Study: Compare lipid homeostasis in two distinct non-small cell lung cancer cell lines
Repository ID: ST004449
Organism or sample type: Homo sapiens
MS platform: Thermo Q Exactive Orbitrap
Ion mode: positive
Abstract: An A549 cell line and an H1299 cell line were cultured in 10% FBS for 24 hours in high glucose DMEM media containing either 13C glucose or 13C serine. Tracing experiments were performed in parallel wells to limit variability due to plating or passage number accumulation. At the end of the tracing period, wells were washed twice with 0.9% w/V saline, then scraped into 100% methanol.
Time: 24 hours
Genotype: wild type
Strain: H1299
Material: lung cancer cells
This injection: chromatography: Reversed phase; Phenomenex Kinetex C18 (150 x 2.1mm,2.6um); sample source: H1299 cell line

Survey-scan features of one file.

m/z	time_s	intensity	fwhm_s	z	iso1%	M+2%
342.300	525	3.1e5	6	1	21	19
355.284	526	6.5e5	6	1	22	-
543.419	526	1.7e6	6	1	28	4
349.238	526	4.6e5	7	1	20	-
303.289	528	4.0e5	6	1	17	-
510.437	528	9.7e5	5	1	26	4
534.195	529	4.4e5	6	1	29	6
501.372	533	1.3e6	6	1	25	4
372.350	535	3.0e5	5	1	39	-
360.310	536	2.1e6	6	1	21	25
382.292	536	1.8e6	6	1	23	23
342.300	536	8.2e5	6	1	20	21
265.253	536	7.9e5	6	1	19	14
339.290	536	5.6e5	6	1	24	13
377.337	536	3.5e5	5	1	22	21
357.300	536	1.3e6	6	1	24	13
379.282	536	1.2e6	6	1	21	11
466.411	536	1.0e6	5	1	24	4
665.460	537	4.2e5	5	1	63	24
660.505	537	6.2e5	6	1	65	26
508.377	540	1.1e6	7	1	26	-
565.401	543	3.1e6	6	1	29	5
542.414	543	5.6e5	6	-	-	-
510.393	544	3.2e5	6	1	29	5
545.336	548	5.3e5	6	1	24	4
523.354	548	1.8e6	6	1	26	4
672.506	552	4.3e5	13	1	67	-
721.488	552	3.0e5	6	1	48	14
716.533	553	4.8e5	6	1	51	16
551.394	560	4.5e5	5	1	39	7
552.404	577	3.5e5	6	1	32	12
568.194	581	7.6e5	6	1	51	27
657.235	598	1.2e6	6	1	29	7
663.255	598	5.7e5	5	1	21	18
674.292	598	5.0e5	5	1	13	14
927.461	598	4.7e5	6	2	85	-
671.282	598	4.6e5	6	-	-	-
1153.722	598	4.2e5	6	1	63	23
672.285	598	4.0e5	6	1	36	-
680.312	598	3.9e5	6	1	23	68
